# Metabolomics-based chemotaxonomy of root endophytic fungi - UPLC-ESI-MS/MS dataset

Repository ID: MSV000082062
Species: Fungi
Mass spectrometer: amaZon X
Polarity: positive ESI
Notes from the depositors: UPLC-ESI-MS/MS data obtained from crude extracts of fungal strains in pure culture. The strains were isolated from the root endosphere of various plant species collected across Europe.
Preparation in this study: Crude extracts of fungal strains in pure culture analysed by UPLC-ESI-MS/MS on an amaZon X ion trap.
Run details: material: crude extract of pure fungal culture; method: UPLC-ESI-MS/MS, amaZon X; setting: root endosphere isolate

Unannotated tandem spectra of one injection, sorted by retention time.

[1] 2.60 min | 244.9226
225.0808, 23%;
219.8343, 7%;
217.0752, 78%;
215.0449, 9%;
199.0443, 22%;
197.1334, 15%;
195.0531, 15%;
187.1123, 17%;
186.2234, 100%;
179.0410, 7%;
173.0115, 15%;
172.0712, 7%;
144.0799, 11%;
120.1244, 59%

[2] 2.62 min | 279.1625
264.0560, 100%;
261.1697, 33%;
260.9583, 44%;
259.1927, 30%;
243.2726, 29%;
243.1000, 44%;
241.1064, 61%;
208.0935, 87%;
207.1130, 29%;
177.0307, 56%;
171.0643, 52%;
163.1033, 43%;
157.0329, 75%;
121.0678, 38%

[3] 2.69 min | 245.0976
227.0374, 20%;
217.0694, 97%;
216.1068, 12%;
215.1567, 26%;
209.0364, 20%;
200.0957, 24%;
199.1015, 23%;
187.0617, 10%;
186.2187, 100%;
172.0933, 16%;
161.1315, 13%;
159.1389, 32%;
151.9086, 13%;
120.0679, 86%

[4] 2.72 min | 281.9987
265.1850, 53%;
264.2672, 12%;
263.1624, 39%;
262.0020, 9%;
248.2258, 9%;
247.2049, 100%;
245.1993, 27%;
184.1488, 9%;
177.1074, 15%;
167.1376, 11%;
163.1371, 20%;
149.0788, 9%;
135.0940, 11%;
123.1592, 10%

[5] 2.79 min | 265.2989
247.1209, 76%;
246.1778, 37%;
245.2734, 68%;
245.0921, 73%;
235.0553, 47%;
233.9294, 35%;
229.0434, 100%;
227.2415, 29%;
191.0229, 33%;
175.2108, 41%;
151.0164, 29%;
149.1509, 47%;
111.1105, 29%;
107.1177, 39%

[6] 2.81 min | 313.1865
297.0684, 8%;
295.9912, 8%;
295.2714, 23%;
294.0089, 100%;
293.1516, 12%;
284.0118, 5%;
277.1612, 5%;
271.9304, 5%;
257.1888, 7%;
253.0829, 6%;
206.0843, 6%;
163.0912, 6%;
133.0776, 5%;
107.0499, 5%

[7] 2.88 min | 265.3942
247.2130, 100%;
245.2235, 93%;
237.0601, 33%;
230.0843, 37%;
229.1351, 31%;
220.0291, 66%;
217.0601, 29%;
211.9315, 31%;
191.1749, 28%;
189.1981, 36%;
182.0870, 37%;
165.0593, 74%;
151.1289, 47%;
115.0533, 34%

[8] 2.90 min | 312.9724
296.0889, 15%;
295.0667, 29%;
294.0121, 100%;
293.2188, 9%;
282.9103, 13%;
279.1566, 8%;
277.2636, 14%;
276.0986, 9%;
275.0487, 7%;
268.0714, 8%;
267.1236, 11%;
252.0578, 9%;
237.1545, 9%;
133.1541, 9%

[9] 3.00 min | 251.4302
236.9294, 15%;
236.0973, 30%;
233.1113, 75%;
232.0903, 100%;
231.1055, 58%;
221.1688, 36%;
205.0234, 18%;
203.1809, 13%;
192.1344, 23%;
187.0972, 23%;
177.1364, 20%;
165.0951, 14%;
149.0184, 15%;
121.1100, 25%

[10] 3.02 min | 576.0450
514.0767, 12%;
513.0909, 28%;
511.1053, 10%;
495.0626, 35%;
483.0373, 14%;
466.1339, 25%;
465.1172, 100%;
464.1096, 11%;
463.0878, 29%;
447.1250, 23%;
435.1425, 32%;
433.0930, 11%;
419.1065, 11%;
348.0203, 26%

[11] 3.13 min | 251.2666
235.9102, 23%;
233.0719, 100%;
232.1407, 64%;
228.9282, 9%;
221.1623, 25%;
220.0535, 10%;
209.0428, 7%;
205.0436, 8%;
203.1408, 7%;
175.0532, 6%;
165.0383, 7%;
161.0527, 8%;
137.0118, 11%;
123.0011, 7%

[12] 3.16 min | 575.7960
557.1557, 15%;
538.0261, 15%;
513.9905, 15%;
513.0291, 34%;
512.2423, 15%;
512.0615, 18%;
511.0285, 29%;
496.1653, 23%;
495.1204, 100%;
476.9879, 23%;
465.0815, 35%;
463.1898, 33%;
447.1403, 15%;
348.0286, 61%

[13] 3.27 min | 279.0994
263.9860, 100%;
262.2415, 25%;
261.1236, 72%;
259.0841, 52%;
243.1727, 47%;
241.1275, 37%;
231.2230, 33%;
217.2387, 28%;
208.0621, 52%;
188.9971, 29%;
181.1263, 34%;
176.9803, 29%;
157.0262, 78%;
148.9823, 28%

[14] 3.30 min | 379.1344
362.0617, 98%;
361.0717, 71%;
360.1511, 54%;
333.9922, 69%;
333.1935, 44%;
331.0944, 57%;
325.0648, 44%;
307.2669, 41%;
295.1751, 65%;
265.1154, 51%;
253.1208, 51%;
251.0877, 100%;
195.1114, 51%;
185.1086, 42%

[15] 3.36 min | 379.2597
372.7720, 25%;
362.1352, 100%;
361.0780, 35%;
358.9824, 23%;
336.9999, 19%;
335.0128, 20%;
334.0523, 16%;
332.0834, 26%;
268.1581, 18%;
254.0846, 19%;
253.0365, 46%;
219.0734, 18%;
215.2075, 19%;
195.1151, 33%

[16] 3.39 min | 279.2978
264.0050, 100%;
261.0927, 21%;
259.1901, 40%;
242.0931, 22%;
241.1482, 27%;
219.1565, 26%;
208.0950, 43%;
207.0759, 26%;
195.1803, 22%;
163.0005, 24%;
157.0476, 40%;
149.1733, 43%;
135.0545, 31%;
121.0280, 20%

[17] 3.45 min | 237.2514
219.0852, 96%;
218.0597, 35%;
217.1372, 71%;
207.0795, 22%;
203.1341, 100%;
191.0814, 56%;
189.1073, 89%;
181.0112, 34%;
179.1977, 35%;
175.0655, 43%;
159.0671, 88%;
151.1420, 45%;
147.1782, 22%;
145.0570, 20%

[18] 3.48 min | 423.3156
407.1181, 50%;
406.1961, 100%;
404.1248, 56%;
403.0494, 37%;
399.3659, 34%;
387.2261, 46%;
380.2581, 52%;
379.1973, 84%;
375.7725, 29%;
357.9922, 44%;
333.1264, 33%;
309.0786, 29%;
289.0255, 51%;
239.1110, 64%

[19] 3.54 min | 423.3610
414.0221, 35%;
406.1134, 34%;
405.1209, 46%;
404.0995, 28%;
403.0229, 24%;
402.7374, 23%;
401.4934, 21%;
379.1478, 100%;
377.0930, 26%;
361.1339, 39%;
290.0596, 25%;
217.0847, 30%;
206.0531, 22%;
195.0759, 21%

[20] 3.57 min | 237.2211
217.0661, 100%;
207.0411, 55%;
202.9652, 25%;
193.0451, 19%;
191.1304, 22%;
189.0903, 63%;
179.0752, 28%;
177.0892, 18%;
175.0367, 20%;
167.0852, 20%;
162.0691, 18%;
159.0396, 25%;
149.1644, 17%;
133.0276, 19%

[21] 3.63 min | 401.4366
384.1373, 19%;
383.1397, 37%;
382.1421, 100%;
358.1969, 13%;
357.1564, 28%;
356.1123, 11%;
313.1546, 20%;
295.1436, 23%;
251.0911, 28%;
195.0925, 11%;
189.0451, 16%;
177.1049, 27%;
145.0277, 22%;
133.0599, 50%

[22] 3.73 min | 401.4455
383.1275, 16%;
382.0966, 16%;
357.1485, 43%;
313.1275, 56%;
295.1092, 34%;
251.1035, 35%;
239.1073, 16%;
215.0758, 18%;
207.0693, 21%;
195.0747, 34%;
189.1054, 26%;
177.1014, 39%;
145.0743, 42%;
133.0616, 100%

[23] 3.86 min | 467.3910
450.1780, 13%;
440.1780, 12%;
432.1474, 11%;
424.2408, 21%;
423.2228, 100%;
406.1473, 23%;
405.0062, 13%;
379.1423, 41%;
318.1470, 13%;
310.0219, 11%;
271.2102, 14%;
253.1073, 19%;
251.9659, 18%;
250.1782, 11%

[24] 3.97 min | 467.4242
449.9303, 30%;
449.1160, 18%;
440.0542, 15%;
424.0218, 15%;
423.2450, 100%;
391.8031, 15%;
380.1145, 25%;
374.9905, 20%;
373.8343, 16%;
362.2000, 32%;
361.4280, 30%;
353.2397, 13%;
317.0515, 40%;
225.1155, 32%

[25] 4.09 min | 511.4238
493.1973, 31%;
492.2396, 74%;
491.2765, 53%;
468.2305, 18%;
467.1776, 100%;
450.1781, 8%;
449.1525, 23%;
423.1895, 31%;
412.0865, 9%;
405.1175, 12%;
379.1945, 10%;
361.1259, 17%;
305.0226, 10%;
261.0506, 14%

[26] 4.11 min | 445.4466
427.1537, 29%;
401.2406, 56%;
357.1678, 83%;
339.1887, 30%;
295.1455, 48%;
251.1282, 57%;
239.1180, 56%;
221.0986, 29%;
215.1043, 43%;
207.0531, 36%;
189.0445, 44%;
177.0200, 38%;
145.0444, 56%;
133.0883, 100%

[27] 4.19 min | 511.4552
493.8583, 23%;
493.1840, 20%;
492.0662, 14%;
481.1157, 18%;
468.2171, 13%;
467.9913, 18%;
467.2163, 100%;
457.2415, 16%;
449.2349, 13%;
405.1925, 30%;
403.0226, 20%;
329.0840, 15%;
273.0241, 17%;
217.1778, 14%

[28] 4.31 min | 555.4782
537.2456, 15%;
519.9913, 9%;
511.1862, 100%;
493.2311, 16%;
467.2924, 23%;
457.8973, 34%;
451.0844, 8%;
423.1906, 24%;
421.2815, 10%;
406.2094, 18%;
405.2296, 21%;
379.2169, 22%;
344.0531, 9%;
255.1467, 12%

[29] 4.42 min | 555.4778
538.1194, 30%;
537.0746, 43%;
517.9916, 25%;
512.2366, 31%;
511.3388, 53%;
511.1873, 100%;
475.1455, 27%;
467.3321, 40%;
463.0539, 21%;
456.0533, 28%;
395.0701, 28%;
379.1160, 22%;
339.9590, 29%;
333.0474, 22%

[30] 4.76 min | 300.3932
282.2016, 26%;
268.1653, 5%;
240.0890, 8%;
224.1786, 34%;
222.0811, 4%;
185.0999, 10%;
184.0988, 100%;
179.1445, 4%;
167.1021, 9%;
166.0672, 13%;
140.1292, 9%;
123.0936, 14%;
115.0692, 5%;
110.0868, 5%
